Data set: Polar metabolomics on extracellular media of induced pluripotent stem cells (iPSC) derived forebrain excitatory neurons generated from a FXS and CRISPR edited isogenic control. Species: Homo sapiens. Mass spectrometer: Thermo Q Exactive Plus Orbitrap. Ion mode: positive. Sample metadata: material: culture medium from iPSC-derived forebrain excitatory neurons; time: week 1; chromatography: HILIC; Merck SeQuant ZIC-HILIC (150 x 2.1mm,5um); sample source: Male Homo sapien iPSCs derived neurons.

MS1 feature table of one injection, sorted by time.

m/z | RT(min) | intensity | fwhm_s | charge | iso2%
221.092 | 4.58 | 7.9e4 | 15 | - | -
243.103 | 4.58 | 7.5e4 | 19 | - | -
245.149 | 4.58 | 4.5e4 | 12 | - | -
169.986 | 4.58 | 4.4e4 | 61 | - | -
215.077 | 4.58 | 4.2e4 | 9 | - | -
97.992 | 4.61 | 1.2e5 | 95 | - | -
164.067 | 4.61 | 1.1e5 | 58 | - | -
115.123 | 4.61 | 1.1e5 | 117 | - | -
84.056 | 4.61 | 8.8e4 | 143 | - | -
264.082 | 4.61 | 7.0e4 | 20 | - | -
105.111 | 4.61 | 5.4e4 | 58 | - | -
206.067 | 4.61 | 4.0e4 | 9 | - | -
154.050 | 4.61 | 3.3e4 | 13 | - | -
175.087 | 4.61 | 3.0e4 | 13 | - | -
123.041 | 4.63 | 3.1e5 | 94 | - | -
149.082 | 4.63 | 2.6e5 | 143 | - | -
152.082 | 4.63 | 2.0e5 | 59 | - | -
126.055 | 4.63 | 1.4e5 | 28 | - | -
129.066 | 4.63 | 1.4e5 | 95 | - | -
209.103 | 4.63 | 1.1e5 | 101 | - | -
139.988 | 4.63 | 9.1e4 | 68 | - | -
134.118 | 4.63 | 6.8e4 | 22 | - | -
221.115 | 4.63 | 4.9e4 | 26 | - | -
182.056 | 4.63 | 4.8e4 | 7 | - | -
118.092 | 4.63 | 4.7e4 | 46 | - | -
249.134 | 4.63 | 4.5e4 | 25 | - | -
141.085 | 4.63 | 4.5e4 | 13 | - | -
141.139 | 4.63 | 4.2e4 | 39 | - | -
131.082 | 4.65 | 7.1e4 | 110 | - | -
172.170 | 4.65 | 5.2e4 | 10 | - | -
335.158 | 4.65 | 4.1e4 | 12 | - | -
200.128 | 4.68 | 3.3e4 | 13 | - | -
121.084 | 4.70 | 4.7e5 | 4 | - | -
210.134 | 4.70 | 4.5e5 | 16 | - | -
115.087 | 4.70 | 4.4e5 | 157 | - | -
143.154 | 4.70 | 2.9e5 | 29 | - | -
98.060 | 4.73 | 1.7e5 | 154 | - | -
405.199 | 4.73 | 1.1e5 | 83 | - | -
215.139 | 4.73 | 8.5e4 | 22 | - | -
157.989 | 4.73 | 5.6e4 | 70 | - | -
102.055 | 4.73 | 5.6e4 | 49 | - | -
146.980 | 4.75 | 4.7e5 | 6 | - | -
224.114 | 4.75 | 3.8e5 | 6 | - | -
202.180 | 4.75 | 2.9e5 | 147 | - | -
203.121 | 4.75 | 2.3e5 | 6 | - | -
156.991 | 4.75 | 1.9e5 | 45 | - | -
128.082 | 4.75 | 1.8e5 | 146 | - | -
101.108 | 4.75 | 1.6e5 | 146 | - | -
186.124 | 4.75 | 1.4e5 | 64 | - | -
191.085 | 4.75 | 1.4e5 | 6 | - | -
157.134 | 4.75 | 1.3e5 | 149 | - | -
117.066 | 4.75 | 1.2e5 | 14 | - | -
148.097 | 4.75 | 1.1e5 | 45 | - | -
89.071 | 4.75 | 9.8e4 | 65 | - | -
155.093 | 4.75 | 9.5e4 | 149 | - | -
137.071 | 4.75 | 8.5e4 | 10 | - | -
204.124 | 4.75 | 6.7e4 | 6 | - | -
141.077 | 4.75 | 6.5e4 | 49 | - | -
187.144 | 4.75 | 6.5e4 | 25 | - | -
228.123 | 4.75 | 5.8e4 | 38 | - | -
83.086 | 4.75 | 4.3e4 | 10 | - | -
146.118 | 4.77 | 3.5e5 | 23 | - | -
86.061 | 4.77 | 2.6e5 | 127 | - | -
267.077 | 4.77 | 2.3e5 | 14 | - | -
157.097 | 4.77 | 1.0e5 | 147 | - | -
135.067 | 4.77 | 8.8e4 | 84 | - | -
156.102 | 4.77 | 7.5e4 | 94 | - | -
172.112 | 4.77 | 6.6e4 | 38 | - | -
218.102 | 4.80 | 2.1e5 | 97 | - | -
227.085 | 4.80 | 1.5e5 | 20 | - | -
251.054 | 4.80 | 1.2e5 | 10 | - | -
236.073 | 4.82 | 2.4e5 | 47 | - | -
168.113 | 4.82 | 1.0e5 | 116 | - | -
119.073 | 4.85 | 3.4e5 | 6 | - | -
280.121 | 4.85 | 3.1e5 | 17 | - | -
209.095 | 4.85 | 2.6e5 | 10 | - | -
261.121 | 4.85 | 1.6e5 | 12 | - | -
208.097 | 4.87 | 1.5e5 | 4 | - | -
77.039 | 4.89 | 4.4e5 | 7 | - | -
218.139 | 4.89 | 3.4e5 | 23 | - | -
404.217 | 4.89 | 2.1e5 | 20 | - | -
440.094 | 4.89 | 1.7e5 | 20 | - | -
166.102 | 4.92 | 4.6e5 | 11 | - | -
369.112 | 4.92 | 4.5e5 | 16 | - | -
166.072 | 4.92 | 4.5e5 | 11 | - | -
120.122 | 4.92 | 4.3e5 | 17 | - | -
166.153 | 4.92 | 4.1e5 | 13 | - | -
366.094 | 4.92 | 2.2e5 | 19 | - | -
534.191 | 4.92 | 2.1e5 | 19 | - | -
584.172 | 4.92 | 1.7e5 | 21 | - | -
421.137 | 4.94 | 3.0e5 | 26 | - | -
391.094 | 4.94 | 2.2e5 | 19 | - | -
397.111 | 4.97 | 4.7e5 | 19 | - | -
77.039 | 4.97 | 4.4e5 | 10 | - | -
518.213 | 4.97 | 3.9e5 | 16 | - | -
310.128 | 4.97 | 3.3e5 | 27 | - | -
552.163 | 4.97 | 3.3e5 | 14 | - | -
389.080 | 4.99 | 3.7e5 | 10 | - | -
132.081 | 4.99 | 1.9e5 | 17 | - | -
304.059 | 4.99 | 1.5e5 | 17 | - | -
166.156 | 5.01 | 5.1e5 | 16 | - | -
161.107 | 5.01 | 2.6e5 | 19 | - | -
94.066 | 5.01 | 2.1e5 | 14 | - | -
562.177 | 5.01 | 1.0e5 | 11 | - | -
120.099 | 5.04 | 4.7e5 | 6 | - | -
166.114 | 5.04 | 4.2e5 | 14 | - | -
257.147 | 5.04 | 2.1e5 | 29 | - | -
120.095 | 5.06 | 4.5e5 | 16 | - | -
235.080 | 5.08 | 4.1e5 | 23 | - | -
158.097 | 5.08 | 2.0e5 | 7 | - | -
193.095 | 5.11 | 2.1e5 | 30 | - | -
208.133 | 5.11 | 9.0e4 | 24 | - | -
139.098 | 5.13 | 4.9e5 | 17 | - | -
276.144 | 5.13 | 4.6e5 | 16 | - | -
192.102 | 5.13 | 2.1e5 | 39 | - | -
269.136 | 5.13 | 2.1e5 | 11 | - | -
180.102 | 5.13 | 1.8e5 | 24 | - | -
333.147 | 5.13 | 1.2e5 | 19 | - | -
208.097 | 5.13 | 1.1e5 | 9 | - | -
119.086 | 5.13 | 1.1e5 | 29 | - | -
548.297 | 5.13 | 1.1e5 | 9 | - | -
445.165 | 5.16 | 4.2e5 | 17 | 1 | -
237.196 | 5.16 | 1.5e5 | 27 | - | -
275.103 | 5.16 | 1.0e5 | 14 | - | -
132.056 | 5.16 | 6.6e4 | 7 | - | -
253.121 | 5.18 | 4.1e5 | 16 | - | -
374.023 | 5.18 | 1.8e5 | 16 | - | -
302.125 | 5.18 | 1.6e5 | 13 | - | -
261.121 | 5.18 | 1.3e5 | 24 | - | -
136.076 | 5.20 | 4.0e5 | 39 | - | -
122.097 | 5.20 | 2.1e5 | 27 | - | -
141.066 | 5.20 | 1.2e5 | 30 | - | -
120.056 | 5.20 | 7.0e4 | 19 | - | -
258.133 | 5.20 | 5.7e4 | 12 | - | -
114.055 | 5.23 | 1.5e5 | 30 | - | -
88.113 | 5.23 | 1.1e5 | 27 | - | -
131.163 | 5.23 | 1.0e5 | 24 | - | -
118.090 | 5.23 | 1.0e5 | 20 | - | -
138.043 | 5.23 | 8.7e4 | 14 | - | -
541.148 | 5.23 | 5.9e4 | 6 | - | -
195.113 | 5.23 | 4.8e4 | 14 | - | -
176.035 | 5.23 | 4.2e4 | 7 | - | -
156.077 | 5.25 | 3.0e5 | 88 | - | -
206.025 | 5.25 | 2.5e5 | 33 | - | -
145.134 | 5.25 | 2.4e5 | 27 | - | -
252.048 | 5.25 | 1.8e5 | 42 | - | -
125.082 | 5.25 | 1.7e5 | 24 | - | -
244.097 | 5.25 | 1.6e5 | 23 | - | -
154.053 | 5.25 | 1.6e5 | 17 | - | -
220.040 | 5.25 | 1.5e5 | 26 | - | -
97.992 | 5.25 | 1.4e5 | 29 | - | -
129.066 | 5.25 | 1.3e5 | 32 | - | -
204.102 | 5.25 | 1.3e5 | 22 | - | -
175.098 | 5.25 | 1.2e5 | 22 | - | -
178.072 | 5.25 | 1.1e5 | 23 | - | -
135.092 | 5.25 | 1.1e5 | 13 | - | -
180.138 | 5.25 | 9.3e4 | 23 | - | -
527.224 | 5.25 | 8.8e4 | 10 | - | -
138.055 | 5.25 | 7.7e4 | 17 | - | -
169.108 | 5.25 | 7.1e4 | 9 | - | -
165.139 | 5.25 | 6.4e4 | 12 | - | -
106.074 | 5.25 | 6.1e4 | 9 | - | -
75.056 | 5.25 | 5.9e4 | 14 | - | -
150.055 | 5.25 | 5.7e4 | 19 | - | -
189.102 | 5.25 | 4.7e4 | 6 | - | -
111.056 | 5.28 | 5.1e5 | 14 | - | -
83.061 | 5.28 | 4.7e5 | 6 | - | -
175.002 | 5.28 | 2.0e5 | 16 | - | -
154.097 | 5.28 | 1.9e5 | 30 | - | -
84.081 | 5.28 | 1.7e5 | 34 | - | -
214.144 | 5.28 | 1.4e5 | 14 | - | -
118.082 | 5.28 | 1.2e5 | 6 | - | -
139.087 | 5.28 | 1.2e5 | 22 | - | -
164.093 | 5.28 | 1.1e5 | 19 | - | -
110.060 | 5.28 | 9.8e4 | 29 | - | -
84.056 | 5.28 | 9.1e4 | 14 | - | -
206.117 | 5.28 | 8.6e4 | 19 | - | -
181.108 | 5.28 | 8.6e4 | 20 | - | -
100.051 | 5.28 | 7.5e4 | 23 | - | -
99.067 | 5.28 | 6.9e4 | 16 | - | -
178.109 | 5.28 | 6.9e4 | 17 | - | -
284.197 | 5.28 | 6.7e4 | 14 | - | -
303.123 | 5.28 | 6.5e4 | 12 | - | -
232.119 | 5.28 | 6.5e4 | 19 | - | -
180.113 | 5.28 | 6.4e4 | 10 | - | -
134.060 | 5.28 | 6.0e4 | 10 | - | -
205.108 | 5.28 | 6.0e4 | 13 | - | -
209.128 | 5.28 | 6.0e4 | 16 | - | -
118.123 | 5.28 | 5.5e4 | 20 | - | -
226.107 | 5.28 | 4.7e4 | 10 | - | -
125.071 | 5.30 | 3.4e5 | 29 | - | -
126.066 | 5.30 | 3.2e5 | 23 | - | -
101.071 | 5.30 | 2.5e5 | 30 | - | -
109.076 | 5.30 | 2.3e5 | 29 | - | -
85.077 | 5.30 | 2.2e5 | 30 | - | -
163.098 | 5.30 | 2.1e5 | 22 | - | -
128.954 | 5.30 | 2.1e5 | 13 | - | -
152.082 | 5.30 | 1.7e5 | 32 | - | -
210.112 | 5.30 | 1.7e5 | 19 | - | -
150.077 | 5.30 | 1.6e5 | 19 | - | -
250.093 | 5.30 | 1.5e5 | 16 | - | -
126.055 | 5.30 | 1.5e5 | 19 | - | -
251.054 | 5.30 | 1.4e5 | 24 | - | -
179.093 | 5.30 | 1.2e5 | 27 | - | -
204.088 | 5.30 | 1.2e5 | 27 | - | -
213.123 | 5.30 | 1.1e5 | 27 | - | -
164.082 | 5.30 | 1.1e5 | 19 | - | -
117.139 | 5.30 | 9.5e4 | 12 | - | -
137.059 | 5.30 | 9.1e4 | 22 | - | -
159.092 | 5.30 | 8.4e4 | 17 | - | -
191.093 | 5.30 | 8.0e4 | 19 | - | -
155.093 | 5.30 | 7.8e4 | 16 | - | -
126.103 | 5.30 | 7.5e4 | 20 | - | -
405.199 | 5.30 | 7.5e4 | 10 | - | -
133.076 | 5.30 | 6.7e4 | 24 | - | -
153.066 | 5.30 | 6.6e4 | 20 | - | -
150.091 | 5.30 | 6.5e4 | 16 | - | -
106.053 | 5.30 | 6.5e4 | 24 | - | -
144.927 | 5.30 | 5.8e4 | 6 | - | -
110.097 | 5.30 | 5.6e4 | 17 | - | -
166.123 | 5.30 | 5.2e4 | 14 | - | -
162.112 | 5.30 | 5.2e4 | 12 | - | -
162.103 | 5.30 | 4.7e4 | 17 | - | -
187.108 | 5.30 | 4.5e4 | 13 | - | -
127.123 | 5.32 | 2.2e5 | 44 | - | -
150.103 | 5.32 | 1.2e5 | 23 | - | -
87.056 | 5.32 | 1.1e5 | 26 | - | -
127.050 | 5.32 | 1.1e5 | 24 | - | -
176.093 | 5.32 | 8.4e4 | 16 | - | -
139.050 | 5.32 | 8.2e4 | 19 | - | -
150.066 | 5.32 | 7.9e4 | 24 | - | -
154.123 | 5.32 | 6.3e4 | 20 | - | -
115.087 | 5.35 | 3.9e5 | 23 | - | -
137.082 | 5.35 | 2.4e5 | 13 | - | -
107.061 | 5.35 | 2.4e5 | 39 | - | -
151.098 | 5.35 | 2.2e5 | 22 | - | -
128.071 | 5.35 | 2.1e5 | 27 | - | -
159.113 | 5.35 | 2.1e5 | 32 | - | -
149.082 | 5.35 | 2.1e5 | 27 | - | -
87.092 | 5.35 | 1.7e5 | 26 | - | -
134.071 | 5.35 | 1.4e5 | 24 | - | -
186.124 | 5.35 | 1.4e5 | 30 | - | -
137.071 | 5.35 | 1.0e5 | 14 | - | -
138.103 | 5.35 | 9.6e4 | 22 | - | -
151.087 | 5.35 | 8.4e4 | 23 | - | -
123.067 | 5.35 | 8.0e4 | 20 | - | -
135.067 | 5.35 | 7.9e4 | 22 | - | -
279.093 | 5.35 | 7.8e4 | 26 | - | -
142.098 | 5.35 | 7.3e4 | 17 | - | -
147.055 | 5.35 | 7.1e4 | 17 | - | -
150.128 | 5.35 | 6.8e4 | 6 | - | -
103.087 | 5.35 | 6.7e4 | 14 | - | -
119.049 | 5.35 | 6.7e4 | 19 | - | -
209.103 | 5.35 | 6.6e4 | 19 | - | -
182.092 | 5.35 | 5.8e4 | 19 | - | -
122.060 | 5.35 | 4.9e4 | 9 | - | -
217.118 | 5.35 | 4.8e4 | 13 | - | -
176.066 | 5.37 | 2.8e5 | 7 | - | -
132.096 | 5.37 | 2.6e5 | 14 | - | -
130.086 | 5.37 | 2.2e5 | 34 | - | -
148.087 | 5.37 | 1.8e5 | 24 | - | -
115.123 | 5.37 | 1.7e5 | 33 | - | -
102.128 | 5.37 | 1.5e5 | 32 | - | -
174.112 | 5.37 | 1.4e5 | 22 | - | -
100.076 | 5.37 | 1.4e5 | 30 | - | -
157.097 | 5.37 | 1.1e5 | 27 | - | -
198.112 | 5.37 | 1.1e5 | 19 | - | -
177.113 | 5.37 | 9.8e4 | 16 | - | -
96.045 | 5.37 | 9.5e4 | 23 | - | -
123.092 | 5.37 | 9.0e4 | 17 | - | -
124.076 | 5.37 | 8.9e4 | 23 | - | -
84.045 | 5.37 | 7.4e4 | 19 | - | -
99.075 | 5.37 | 7.3e4 | 17 | - | -
155.081 | 5.37 | 7.1e4 | 19 | - | -
217.097 | 5.37 | 7.1e4 | 14 | - | -
268.140 | 5.37 | 7.0e4 | 10 | - | -
89.071 | 5.37 | 7.0e4 | 24 | - | -
326.192 | 5.37 | 6.6e4 | 9 | - | -
252.102 | 5.37 | 6.3e4 | 10 | - | -
177.077 | 5.37 | 6.2e4 | 17 | - | -
265.112 | 5.37 | 6.2e4 | 12 | - | -
89.108 | 5.37 | 6.0e4 | 16 | - | -
284.127 | 5.37 | 5.7e4 | 14 | - | -
167.154 | 5.37 | 5.2e4 | 17 | - | -
197.103 | 5.37 | 4.4e4 | 13 | - | -
217.155 | 5.40 | 5.2e5 | 16 | 1 | -
244.118 | 5.40 | 2.4e5 | 19 | - | -
142.086 | 5.40 | 1.3e5 | 26 | - | -
313.176 | 5.40 | 1.2e5 | 30 | - | -
253.085 | 5.40 | 6.9e4 | 13 | - | -
156.991 | 5.42 | 5.1e5 | 6 | - | -
168.138 | 5.42 | 4.4e5 | 197 | - | -
203.121 | 5.42 | 4.3e5 | 7 | - | -
131.086 | 5.42 | 3.6e5 | 40 | - | -
224.114 | 5.42 | 3.3e5 | 6 | - | -
220.118 | 5.42 | 3.0e5 | 6 | - | -
182.081 | 5.42 | 3.0e5 | 6 | - | -
328.139 | 5.42 | 2.9e5 | 4 | - | -
200.092 | 5.42 | 2.8e5 | 9 | - | -
172.106 | 5.42 | 2.8e5 | 4 | - | -
132.108 | 5.42 | 2.8e5 | 7 | - | -
139.018 | 5.42 | 2.6e5 | 37 | - | -
202.180 | 5.42 | 2.6e5 | 37 | - | -
155.154 | 5.42 | 2.4e5 | 17 | - | -
125.107 | 5.42 | 2.4e5 | 27 | - | -
152.071 | 5.42 | 1.9e5 | 22 | - | -
241.154 | 5.42 | 1.8e5 | 22 | - | -
179.064 | 5.42 | 1.7e5 | 27 | - | -
101.108 | 5.42 | 1.7e5 | 27 | - | -
228.232 | 5.42 | 1.6e5 | 27 | - | -
221.092 | 5.42 | 1.5e5 | 11 | - | -
279.159 | 5.42 | 1.5e5 | 27 | - | -
383.217 | 5.42 | 1.3e5 | 23 | - | -
213.160 | 5.42 | 1.2e5 | 19 | - | -
157.988 | 5.42 | 1.2e5 | 19 | - | -
114.128 | 5.42 | 1.2e5 | 24 | - | -
143.118 | 5.42 | 1.2e5 | 12 | - | -
139.988 | 5.42 | 1.1e5 | 11 | - | -
132.089 | 5.42 | 1.1e5 | 11 | - | -
157.134 | 5.42 | 1.1e5 | 20 | - | -
185.128 | 5.42 | 1.1e5 | 14 | - | -
132.053 | 5.42 | 1.0e5 | 9 | - | -
128.107 | 5.42 | 1.0e5 | 26 | - | -
117.066 | 5.42 | 1.0e5 | 23 | - | -
153.102 | 5.42 | 9.6e4 | 20 | - | -
97.040 | 5.42 | 9.5e4 | 23 | - | -
210.134 | 5.42 | 9.5e4 | 20 | - | -
172.133 | 5.42 | 9.1e4 | 20 | - | -
168.149 | 5.42 | 9.1e4 | 22 | - | -
259.190 | 5.42 | 8.6e4 | 19 | - | -
132.114 | 5.42 | 7.9e4 | 10 | - | -
234.185 | 5.42 | 7.8e4 | 20 | - | -
283.122 | 5.42 | 7.7e4 | 23 | - | -
240.142 | 5.42 | 7.5e4 | 22 | - | -
203.223 | 5.42 | 6.3e4 | 12 | - | -
502.410 | 5.42 | 6.2e4 | 7 | - | -
112.076 | 5.42 | 5.8e4 | 22 | - | -
108.056 | 5.42 | 4.8e4 | 12 | - | -
132.106 | 5.44 | 4.1e5 | 14 | - | -
158.096 | 5.44 | 2.6e5 | 27 | - | -
370.233 | 5.44 | 2.1e5 | 11 | - | -
76.076 | 5.44 | 1.8e5 | 34 | - | -
129.139 | 5.44 | 1.8e5 | 22 | - | -
98.060 | 5.44 | 1.6e5 | 43 | - | -
372.319 | 5.44 | 1.6e5 | 199 | - | -
220.133 | 5.44 | 1.5e5 | 20 | - | -
234.149 | 5.44 | 1.3e5 | 17 | - | -
195.088 | 5.44 | 1.3e5 | 26 | - | -
193.108 | 5.44 | 9.1e4 | 23 | - | -
236.124 | 5.44 | 7.3e4 | 9 | - | -
228.123 | 5.44 | 6.8e4 | 22 | - | -
131.082 | 5.44 | 6.0e4 | 19 | - | -
302.103 | 5.44 | 5.2e4 | 14 | - | -
353.208 | 5.44 | 4.7e4 | 6 | - | -
283.070 | 5.47 | 4.9e5 | 9 | - | -
144.102 | 5.47 | 4.1e5 | 19 | - | -
472.176 | 5.47 | 2.8e5 | 9 | - | -
86.100 | 5.47 | 2.3e5 | 10 | - | -
224.092 | 5.47 | 2.3e5 | 23 | - | -
146.081 | 5.47 | 1.4e5 | 26 | - | -
126.092 | 5.47 | 1.3e5 | 24 | - | -
158.118 | 5.47 | 1.2e5 | 27 | - | -
179.154 | 5.47 | 1.1e5 | 11 | - | -
170.092 | 5.47 | 1.0e5 | 22 | - | -
203.082 | 5.47 | 8.9e4 | 13 | - | -
172.112 | 5.47 | 8.6e4 | 26 | - | -
759.267 | 5.49 | 3.5e5 | 7 | - | -
710.274 | 5.49 | 3.1e5 | 7 | - | -
327.206 | 5.49 | 2.5e5 | 13 | - | -
514.312 | 5.49 | 1.3e5 | 9 | - | -
200.164 | 5.49 | 1.1e5 | 13 | - | -
212.087 | 5.49 | 1.1e5 | 22 | - | -
270.075 | 5.49 | 7.5e4 | 9 | - | -
753.250 | 5.51 | 3.7e5 | 7 | - | -
198.080 | 5.51 | 1.9e5 | 32 | - | -
164.067 | 5.51 | 1.1e5 | 24 | - | -
79.042 | 5.51 | 1.1e5 | 27 | - | -
115.050 | 5.51 | 7.0e4 | 26 | - | -
342.169 | 5.56 | 3.0e5 | 11 | - | -
409.211 | 5.56 | 2.1e5 | 10 | - | -
200.184 | 5.56 | 1.6e5 | 22 | - | -
136.022 | 5.56 | 1.4e5 | 33 | - | -
734.276 | 5.59 | 2.7e5 | 9 | - | -
235.075 | 5.61 | 4.0e5 | 19 | - | -
100.112 | 5.61 | 3.6e5 | 7 | - | -
406.167 | 5.61 | 2.2e5 | 7 | - | -
312.195 | 5.63 | 4.1e5 | 10 | - | -
501.182 | 5.63 | 4.0e5 | 11 | - | -
279.059 | 5.63 | 3.6e5 | 11 | - | -
521.169 | 5.63 | 2.9e5 | 18 | - | -
79.477 | 5.66 | 1.3e5 | 7 | - | -
242.098 | 5.68 | 3.2e5 | 23 | - | -
119.300 | 5.68 | 3.0e5 | 14 | - | -
174.149 | 5.70 | 3.0e5 | 27 | - | -
221.095 | 5.73 | 4.4e5 | 16 | - | -
237.318 | 5.73 | 2.8e5 | 14 | - | -
132.085 | 5.75 | 4.5e5 | 14 | - | -
115.076 | 5.77 | 2.7e5 | 17 | - | -
74.060 | 5.77 | 2.6e5 | 18 | - | -
240.915 | 5.77 | 2.1e5 | 14 | - | -
